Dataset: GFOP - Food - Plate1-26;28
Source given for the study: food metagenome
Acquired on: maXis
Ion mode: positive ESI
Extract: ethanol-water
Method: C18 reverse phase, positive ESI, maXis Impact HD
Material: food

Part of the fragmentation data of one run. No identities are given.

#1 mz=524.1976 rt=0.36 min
```text
	85.0271: 19
	119.0481: 60
	123.0426: 118
	127.0373: 44
	136.0741: 855
	137.0771: 92
	145.0475: 75
	147.0425: 120
	148.0459: 14
	152.0544: 18
	163.0580: 37
	165.0531: 966
	166.0564: 103
	182.0800: 999
	183.0834: 130
	281.0703: 14
	329.0853: 14
	365.0959: 10
```

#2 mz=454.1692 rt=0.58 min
```text
	120.0792: 315
	121.0828: 63
	127.0373: 999
	128.0406: 65
	129.0515: 40
	136.0732: 36
	145.0449: 75
	166.0843: 277
	167.0856: 31
	175.1132: 37
	191.0373: 36
	200.0433: 31
	211.0667: 51
	272.0694: 49
	281.0733: 43
	293.0573: 42
	321.0521: 48
	451.2650: 31
```

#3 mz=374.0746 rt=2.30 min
```text
	124.9907: 44
	135.0438: 115
	145.0258: 139
	163.0381: 999
	164.0421: 111
	194.9920: 79
	215.0471: 81
	237.0057: 47
	255.0190: 101
	273.0242: 87
```

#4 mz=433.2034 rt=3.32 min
```text
	86.0964: 88
	129.0992: 53
	201.1193: 42
	301.0679: 246
	431.1874: 41
	433.2045: 999
```

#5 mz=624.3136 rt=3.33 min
```text
	129.0995: 15
	331.9518: 11
	393.9698: 24
	413.9744: 15
	415.9737: 14
	455.9860: 19
	475.9902: 23
	477.9895: 39
	540.0046: 111
	541.0082: 13
	558.0157: 42
	622.0285: 999
```

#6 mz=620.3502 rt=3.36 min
```text
	259.1529: 42
	287.9455: 31
	289.9410: 79
	290.9278: 44
	291.9376: 44
	311.9443: 32
	329.9550: 29
	331.9547: 68
	333.9451: 34
	351.9595: 67
	352.9418: 30
	353.9548: 49
	371.9649: 29
	373.9616: 33
	391.9726: 36
	393.9699: 147
	395.9631: 58
	413.9777: 90
	415.9706: 140
	455.9865: 164
	457.9824: 75
	475.9925: 199
	477.9886: 390
	540.0051: 999
	541.0064: 113
	558.0151: 350
	559.0157: 44
	620.3482: 204
```

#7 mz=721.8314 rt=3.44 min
```text
	102.0520: 146
	120.0785: 282
	129.0640: 207
	129.1008: 79
	147.1123: 81
	187.0708: 190
	219.1469: 173
	231.1147: 80
	243.1051: 74
	249.1219: 71
	258.1066: 999
	259.1093: 186
	277.1189: 218
	294.1783: 210
	312.1558: 88
	334.1357: 187
	377.1812: 221
	404.1400: 75
	405.1755: 347
	405.2122: 191
	406.1801: 134
	422.2370: 67
	459.2271: 79
	476.2477: 138
	504.2445: 105
	518.1829: 88
	623.3130: 87
	721.8291: 91
```

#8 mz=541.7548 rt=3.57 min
```text
	110.0710: 363
	127.0871: 157
	129.0979: 107
	130.0608: 109
	136.0763: 124
	141.1010: 340
	153.0899: 141
	159.0922: 213
	169.0966: 345
	186.1216: 999
	187.1255: 194
	214.1175: 147
	221.1033: 159
	231.0184: 135
	249.0998: 154
	266.1260: 117
	271.1033: 436
	272.1109: 114
	273.1346: 142
	291.0386: 317
	301.1264: 120
	331.0343: 150
	335.0953: 164
	358.1575: 120
	381.1539: 193
	382.1339: 273
	399.1551: 117
	439.1596: 117
```

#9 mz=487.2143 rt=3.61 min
```text
	84.0814: 42
	86.0971: 71
	127.0361: 39
	136.0730: 62
	166.0862: 39
	258.1421: 47
	333.0771: 162
	335.0944: 45
	355.1602: 41
	487.2148: 999
```

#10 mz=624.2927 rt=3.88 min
```text
	393.9708: 20
	413.9761: 15
	415.9724: 16
	455.9869: 19
	475.9917: 22
	477.9878: 33
	540.0057: 117
	558.0168: 38
	622.0287: 999
```

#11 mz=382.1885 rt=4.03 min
```text
	99.0430: 133
	163.0301: 102
	189.0405: 85
	207.0523: 128
	287.1450: 121
	303.1445: 90
	305.1532: 112
	347.1666: 95
	349.1828: 125
	375.2035: 84
	379.1806: 151
	379.6792: 230
	380.1807: 141
	382.1864: 999
```

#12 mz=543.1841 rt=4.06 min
```text
	86.0945: 50
	129.0990: 29
	137.0580: 45
	175.0744: 43
	203.0541: 38
	323.1235: 26
	363.1213: 28
	381.1307: 26
	543.1838: 999
```

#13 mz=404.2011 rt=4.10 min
```text
	174.0724: 54
	277.0930: 76
	379.6804: 59
	401.1953: 115
	401.6931: 109
	404.2007: 999
```

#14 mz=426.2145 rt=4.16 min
```text
	159.0915: 40
	183.0704: 33
	233.0733: 30
	260.1043: 33
	287.1586: 29
	303.1432: 43
	304.1270: 31
	305.1559: 33
	321.1225: 30
	331.1711: 54
	347.1663: 35
	423.2022: 201
	423.7079: 115
	424.2119: 45
	426.2139: 999
```

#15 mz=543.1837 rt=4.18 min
```text
	111.0430: 29
	129.1003: 41
	163.0376: 41
	169.0964: 27
	237.1200: 43
	350.1834: 25
	381.1283: 121
	520.2670: 51
	543.1831: 999
```

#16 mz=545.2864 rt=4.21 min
```text
	86.0952: 18
	89.0572: 20
	129.0992: 20
	133.0840: 29
	163.0410: 16
	217.1057: 23
	233.0664: 25
	261.1316: 31
	305.1556: 31
	349.1841: 36
	393.2085: 31
	437.2333: 30
	481.2645: 15
	520.2623: 42
	520.7661: 19
	542.2760: 458
	542.7779: 324
	543.1818: 228
	543.2817: 165
	543.7780: 38
	545.2853: 999
```

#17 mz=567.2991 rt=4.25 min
```text
	89.0597: 24
	120.0766: 14
	129.0999: 10
	133.0801: 22
	177.1082: 11
	261.1316: 17
	277.0964: 11
	305.1573: 24
	321.1605: 15
	349.1835: 31
	393.2040: 22
	437.2370: 18
	459.2191: 10
	481.2627: 16
	498.2458: 10
	542.2775: 44
	542.7820: 22
	564.2879: 374
	564.7923: 252
	565.2905: 146
	565.7961: 48
	567.2980: 999
```

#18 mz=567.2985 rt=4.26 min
```text
	89.0589: 24
	120.0823: 10
	129.1024: 11
	133.0835: 40
	136.0720: 11
	137.0581: 11
	155.0681: 19
	173.0826: 10
	177.1068: 11
	217.1015: 15
	233.0689: 12
	243.1205: 14
	261.1247: 23
	305.1549: 34
	349.1825: 49
	393.2043: 29
	437.2335: 29
	438.2367: 11
	481.2576: 18
	520.2632: 12
	542.2766: 63
	542.7774: 29
	564.2909: 378
	564.7910: 210
	565.2936: 124
	565.7907: 31
	567.2979: 999
```

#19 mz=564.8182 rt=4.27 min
```text
	87.0412: 212
	89.0587: 999
	133.0844: 955
	155.0674: 212
	177.1064: 223
	261.1228: 195
	277.1002: 212
	305.1566: 205
	321.1190: 261
	349.1855: 341
	393.2064: 643
	437.2341: 735
	481.2581: 294
	542.2764: 274
```

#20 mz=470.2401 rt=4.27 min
```text
	277.0930: 57
	391.1930: 59
	467.2272: 150
	467.7136: 56
	470.2375: 999
```

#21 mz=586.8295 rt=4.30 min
```text
	70.0662: 200
	89.0582: 456
	131.0690: 242
	133.0845: 999
	150.0620: 191
	166.0888: 182
	201.1208: 209
	217.1043: 368
	219.1472: 265
	261.1292: 534
	277.0941: 269
	305.1547: 456
	331.1672: 209
	349.1804: 684
	393.2075: 806
	394.2121: 224
	395.2166: 173
	437.2358: 698
	438.2354: 195
	481.2620: 550
	482.2682: 231
	497.2365: 267
	499.7413: 353
	525.2920: 218
	564.2844: 458
	585.2490: 310
```

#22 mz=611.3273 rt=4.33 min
```text
	86.0959: 9
	89.0603: 16
	95.0486: 7
	133.0849: 24
	136.0742: 7
	155.0661: 7
	177.1122: 9
	217.0997: 10
	243.1216: 9
	261.1323: 12
	277.0943: 13
	287.1461: 8
	305.1552: 13
	349.1825: 19
	393.2105: 21
	437.2355: 24
	438.2394: 7
	481.2584: 12
	586.3024: 16
	586.8096: 8
	587.3041: 7
	608.3153: 329
	608.8182: 178
	609.3167: 71
	609.8211: 36
	611.3263: 999
```

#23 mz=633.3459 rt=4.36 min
```text
	89.0591: 24
	111.0425: 8
	133.0840: 45
	136.0746: 8
	137.0583: 8
	217.1068: 9
	243.1202: 14
	261.1323: 29
	305.1581: 15
	349.1793: 13
	375.1971: 10
	393.2083: 21
	437.2301: 10
	438.2388: 9
	608.3238: 27
	609.3201: 12
	630.3304: 296
	630.8295: 179
	631.3347: 71
	631.8333: 21
	633.3386: 999
```

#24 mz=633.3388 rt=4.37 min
```text
	89.0609: 12
	111.0385: 6
	120.0818: 7
	129.0545: 6
	133.0844: 38
	137.0581: 8
	177.1101: 8
	261.1291: 8
	265.0607: 6
	277.0916: 7
	305.1565: 26
	349.1823: 15
	365.1491: 7
	393.2109: 34
	437.2361: 26
	438.2433: 9
	481.2584: 14
	525.2782: 6
	608.3140: 15
	608.8214: 8
	609.3132: 7
	630.3303: 316
	630.8314: 181
	631.3306: 89
	631.8313: 22
	633.3386: 999
```

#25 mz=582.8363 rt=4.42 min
```text
	72.0809: 37
	86.0972: 33
	120.0791: 999
	121.0821: 129
	129.1001: 468
	130.1066: 45
	163.0383: 40
	171.1126: 102
	199.1062: 56
	217.0815: 54
	219.1479: 894
	220.1529: 150
	233.1081: 39
	242.1872: 127
	247.1427: 439
	248.1462: 87
	314.1346: 89
	332.1422: 37
	334.1544: 44
	346.2088: 35
	360.2276: 64
	394.2117: 53
	413.2031: 52
	431.2112: 295
	432.2186: 93
	541.3038: 31
	559.3074: 150
	560.3080: 52
```

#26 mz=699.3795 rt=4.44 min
```text
	89.0589: 57
	129.1006: 67
	133.0847: 128
	137.0589: 81
	419.2275: 46
	521.2407: 45
	525.2975: 44
	696.3665: 275
	696.8735: 146
	697.3661: 69
	697.8751: 53
	699.3762: 999
```

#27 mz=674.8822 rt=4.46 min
```text
	89.0589: 762
	133.0850: 999
	177.1127: 301
	305.1567: 303
	349.1859: 205
	393.2071: 374
	437.2337: 476
	481.2607: 439
	525.2856: 337
```

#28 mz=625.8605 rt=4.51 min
```text
	86.0949: 25
	129.1000: 17
	136.0756: 17
	202.0821: 15
	217.1316: 24
	245.1252: 38
	247.1463: 15
	331.9508: 18
	344.1916: 16
	351.9634: 16
	353.9511: 18
	393.9728: 39
	413.9735: 21
	415.9759: 31
	425.2638: 16
	455.9838: 17
	475.9925: 33
	476.9944: 20
	477.9894: 65
	478.9956: 34
	491.2667: 21
	540.0052: 68
	541.0060: 89
	558.0172: 40
	559.0190: 41
	622.0282: 410
	623.0314: 999
	624.0338: 191
```

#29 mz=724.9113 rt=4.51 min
```text
	86.0959: 20
	89.0577: 21
	129.0997: 53
	163.0354: 41
	173.1256: 28
	175.0365: 35
	201.1199: 36
	202.0801: 35
	207.0644: 56
	217.1181: 120
	245.1258: 66
	247.1384: 21
	265.1541: 26
	271.1032: 23
	315.1613: 33
	332.1583: 31
	344.1964: 51
	345.2114: 70
	402.1983: 21
	463.7513: 21
	491.2654: 21
	590.3405: 29
	656.4069: 20
	721.3890: 798
	721.8914: 999
	722.3936: 380
	722.8951: 181
	723.3953: 65
```

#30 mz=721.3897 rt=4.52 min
```text
	120.0794: 16
	129.0996: 39
	133.0845: 62
	136.0744: 32
	163.0380: 45
	177.0548: 25
	177.1103: 18
	207.0645: 80
	217.1164: 34
	243.1339: 17
	245.1310: 24
	261.1243: 18
	305.1613: 16
	345.2045: 20
	393.2051: 39
	437.2363: 29
	481.2604: 26
	491.2739: 20
	525.2885: 39
	569.3112: 19
	696.3674: 16
	718.3866: 208
	718.8828: 176
	719.3824: 61
	721.3922: 999
```

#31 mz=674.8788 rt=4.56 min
```text
	70.0652: 112
	120.0786: 804
	129.1009: 755
	157.0950: 733
	171.1105: 125
	185.0900: 964
	199.1056: 163
	217.1320: 257
	219.1467: 508
	220.1514: 158
	242.1831: 374
	245.1279: 313
	247.1435: 959
	314.1424: 249
	332.1590: 999
	333.1645: 289
	334.1602: 127
	344.1969: 164
	346.2105: 188
	360.2296: 133
	394.2115: 302
	403.2331: 214
	413.2136: 156
	431.2160: 763
	432.2164: 214
	559.3076: 293
	672.3914: 189
	674.8779: 192
```

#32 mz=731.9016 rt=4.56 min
```text
	120.0790: 235
	129.1003: 343
	174.0864: 457
	199.1086: 228
	202.0789: 299
	217.1324: 808
	219.1486: 402
	242.1843: 491
	245.1261: 999
	247.1425: 592
	281.1255: 236
	299.1325: 283
	314.1361: 210
	344.1956: 500
	345.1967: 200
	346.2115: 404
	394.2108: 202
	431.2125: 921
	432.2166: 287
	446.2020: 230
	491.2622: 253
	545.2739: 274
	559.3053: 641
	560.3083: 215
	590.3312: 193
	631.3635: 530
	631.8649: 393
	672.3940: 228
```

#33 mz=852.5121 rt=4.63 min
```text
	136.0717: 23
	852.5117: 999
```

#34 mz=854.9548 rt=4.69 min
```text
	86.0962: 207
	129.1000: 334
	188.1030: 199
	199.1068: 280
	201.1225: 355
	216.0937: 443
	217.1320: 350
	242.1841: 264
	245.1275: 528
	247.1411: 308
	297.1564: 227
	303.1304: 214
	315.1623: 425
	344.1968: 453
	370.2074: 200
	371.1933: 303
	388.2174: 264
	416.2122: 824
	463.1852: 999
	464.1862: 287
	491.2655: 370
	590.3348: 392
	591.2825: 779
	592.2789: 300
	647.3438: 190
	703.4166: 203
	803.4333: 287
	854.9518: 746
```

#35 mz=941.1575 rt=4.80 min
```text
	86.0965: 145
	120.0788: 391
	173.1265: 89
	201.0858: 125
	247.1434: 61
	281.1122: 415
	282.1132: 68
	286.1746: 113
	296.1591: 156
	314.1725: 240
	380.1814: 70
	443.2130: 107
	456.7400: 106
	457.2485: 70
	565.7935: 63
	566.2994: 73
	572.2563: 87
	777.0643: 74
	805.0970: 107
	805.4338: 121
	805.7661: 124
	809.0857: 78
	814.7600: 65
	815.1027: 98
	838.4585: 68
	847.7818: 115
	848.1185: 67
	941.1550: 999
```

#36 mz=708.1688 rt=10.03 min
```text
	357.0676: 31
	365.1096: 77
	708.1718: 999
```

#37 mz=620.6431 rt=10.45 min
```text
	269.9336: 43
	270.0024: 31
	284.8126: 68
	289.9442: 58
	291.9350: 52
	292.9254: 26
	329.9546: 43
	331.9482: 65
	333.9490: 39
	351.9549: 75
	354.9397: 33
	371.9633: 27
	393.9677: 204
	395.9697: 30
	413.9728: 88
	414.9759: 27
	415.9709: 146
	416.9579: 35
	455.9868: 164
	457.9930: 27
	475.9937: 199
	476.9975: 30
	477.9891: 324
	494.0049: 31
	540.0060: 999
	541.0060: 140
	558.0178: 273
	559.0226: 38
```

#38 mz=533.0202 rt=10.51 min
```text
	203.0500: 141
	282.2730: 119
	318.7956: 54
	336.7980: 65
	365.1051: 999
	366.1070: 147
	367.1081: 68
	426.7961: 65
	531.3917: 59
```

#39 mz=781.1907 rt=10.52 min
```text
	146.9778: 39
	184.0717: 263
	284.8158: 46
	342.7731: 50
	355.0677: 37
	357.0693: 49
	599.5058: 37
	781.1902: 999
```

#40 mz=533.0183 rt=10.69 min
```text
	185.0416: 59
	203.0523: 60
	282.2780: 190
	318.7904: 82
	363.7878: 110
	365.1039: 999
	366.1096: 276
	426.7930: 50
	531.3843: 169
```

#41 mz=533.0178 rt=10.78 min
```text
	203.0528: 131
	282.2778: 89
	318.7891: 86
	363.7828: 52
	365.1042: 999
	366.1143: 148
	381.8006: 52
	408.7992: 50
	531.3837: 111
```

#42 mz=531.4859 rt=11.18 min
```text
	203.0484: 38
	318.7988: 25
	365.1057: 280
	366.1078: 55
	531.4867: 999
```

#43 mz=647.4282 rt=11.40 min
```text
	216.9204: 152
	365.1046: 265
	366.1102: 97
	632.4330: 90
	647.4217: 999
```

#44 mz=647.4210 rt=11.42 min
```text
	216.9239: 184
	365.1038: 293
	632.4134: 109
	647.4228: 999
```

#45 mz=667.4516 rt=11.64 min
```text
	134.9988: 21
	158.9636: 78
	216.9181: 21
	226.9508: 36
	294.9344: 27
	365.1070: 40
	651.4290: 37
	667.4512: 999
```

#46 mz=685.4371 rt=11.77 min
```text
	90.9774: 29
	158.9613: 29
	226.9550: 18
	670.7919: 25
	671.1113: 20
	685.4381: 999
```

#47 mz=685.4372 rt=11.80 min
```text
	90.9740: 9
	216.9220: 8
	226.9538: 10
	671.1146: 22
	683.4249: 8
	685.4371: 999
```

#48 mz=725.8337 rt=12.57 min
```text
	148.9996: 58
	158.9624: 79
	216.9232: 86
	226.9490: 143
	365.1093: 61
	597.4847: 69
	723.4968: 73
	725.8315: 999
```
